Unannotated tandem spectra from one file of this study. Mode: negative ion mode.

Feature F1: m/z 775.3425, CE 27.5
m/e	Int.
78.9590	81
96.9601	999

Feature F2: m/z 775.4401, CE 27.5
m/e	Int.
61.9883	999
211.1318	488
277.2165	684
337.0400	388
363.0474	344
414.7103	334
553.2593	357
631.0410	409

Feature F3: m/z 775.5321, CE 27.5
m/e	Int.
61.9883	999

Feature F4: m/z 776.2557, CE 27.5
m/e	Int.
61.9883	999

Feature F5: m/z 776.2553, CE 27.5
m/e	Int.
61.9883	999

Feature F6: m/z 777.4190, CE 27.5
m/e	Int.
59.0137	62
61.9883	402
138.0432	46
161.0454	44
201.1133	405
209.1182	743
227.1279	148
235.0821	162
240.8526	52
253.0930	191
277.2173	886
278.2210	102
279.2327	999
280.2357	57
441.1943	56
445.2084	45
498.3645	47
513.3047	89
738.7729	45
777.4195	171

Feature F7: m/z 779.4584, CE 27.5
m/e	Int.
59.0137	201
195.1388	90
205.1232	93
223.1337	999
224.1371	72
253.0925	81
277.2170	681
278.2201	71
459.2229	133

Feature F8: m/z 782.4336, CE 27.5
m/e	Int.
61.9883	999

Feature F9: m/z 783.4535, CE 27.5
m/e	Int.
59.0138	98
61.9883	179
183.1387	52
195.1389	44
209.1184	97
211.1339	999
212.1372	53
253.0926	122
275.2022	56
277.2176	72
293.2123	642
294.2156	79
447.2243	75

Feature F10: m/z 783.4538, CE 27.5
m/e	Int.
59.0139	88
61.9882	82
69.9142	68
209.1181	706
227.1285	111
235.0817	60
253.0923	66
277.2171	999
278.2199	105

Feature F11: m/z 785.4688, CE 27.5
m/e	Int.
59.0137	56
61.9883	999
183.1381	40
185.1180	369
211.1340	574
253.0924	57
277.2170	581
278.2204	64
447.2220	59

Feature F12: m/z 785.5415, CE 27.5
m/e	Int.
61.9883	42
195.1388	143
277.2169	125
295.2275	999
296.2310	102

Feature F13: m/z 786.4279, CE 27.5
m/e	Int.
61.9883	999

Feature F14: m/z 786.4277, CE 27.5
m/e	Int.
61.9883	999

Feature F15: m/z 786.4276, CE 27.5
m/e	Int.
61.9883	999

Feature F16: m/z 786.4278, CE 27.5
m/e	Int.
61.9883	999

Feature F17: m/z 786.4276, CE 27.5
m/e	Int.
61.9883	999

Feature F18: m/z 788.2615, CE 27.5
m/e	Int.
61.9883	999

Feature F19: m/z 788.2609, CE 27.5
m/e	Int.
61.9883	999

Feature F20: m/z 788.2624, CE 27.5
m/e	Int.
61.9883	999
179.0560	40

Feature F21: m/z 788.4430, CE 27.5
m/e	Int.
61.9883	999

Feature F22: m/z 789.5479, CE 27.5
m/e	Int.
61.9883	999

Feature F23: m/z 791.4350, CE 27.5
m/e	Int.
61.9883	999
80.9650	70
209.1177	268
227.1274	106
253.0920	67
277.2173	302
347.2292	73
573.2428	90
605.1559	79
791.4405	93

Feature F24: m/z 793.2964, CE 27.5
m/e	Int.
73.0294	49
99.9258	120
116.9286	999
117.0194	102
117.9288	48

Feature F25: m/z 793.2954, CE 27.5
m/e	Int.
99.9258	116
116.9286	999
117.0193	66
117.9286	52

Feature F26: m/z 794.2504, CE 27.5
m/e	Int.
61.9883	999

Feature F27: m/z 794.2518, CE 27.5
m/e	Int.
61.9883	999

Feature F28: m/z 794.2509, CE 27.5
m/e	Int.
61.9883	999

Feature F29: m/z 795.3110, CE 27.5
m/e	Int.
99.9258	119
116.9286	999
117.0193	67
117.9287	51

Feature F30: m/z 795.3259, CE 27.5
m/e	Int.
61.9882	102
99.0815	66
99.9258	211
115.9207	999
116.9207	43
116.9286	110
483.2055	147
715.3159	119
733.3260	108

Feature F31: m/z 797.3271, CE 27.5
m/e	Int.
99.9258	107
116.9286	999
117.0194	40
117.9287	50

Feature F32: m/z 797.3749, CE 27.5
m/e	Int.
211.0399	573
239.0349	222
254.0583	868
255.0617	61
269.0818	999
270.0851	84

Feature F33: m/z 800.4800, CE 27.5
m/e	Int.
61.9883	999

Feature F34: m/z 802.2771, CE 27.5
m/e	Int.
61.9883	999

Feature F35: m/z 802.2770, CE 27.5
m/e	Int.
61.9883	999

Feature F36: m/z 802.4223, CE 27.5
m/e	Int.
61.9883	999

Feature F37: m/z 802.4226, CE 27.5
m/e	Int.
61.9883	999

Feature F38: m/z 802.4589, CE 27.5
m/e	Int.
61.9883	999

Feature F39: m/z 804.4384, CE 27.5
m/e	Int.
61.9883	999

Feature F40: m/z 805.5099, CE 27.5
m/e	Int.
61.9883	65
121.1022	53
125.0971	47
185.1180	63
277.2170	174
291.1964	999
292.1997	97

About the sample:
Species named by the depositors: Bletilla striata
MS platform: Q Exactive
Dataset: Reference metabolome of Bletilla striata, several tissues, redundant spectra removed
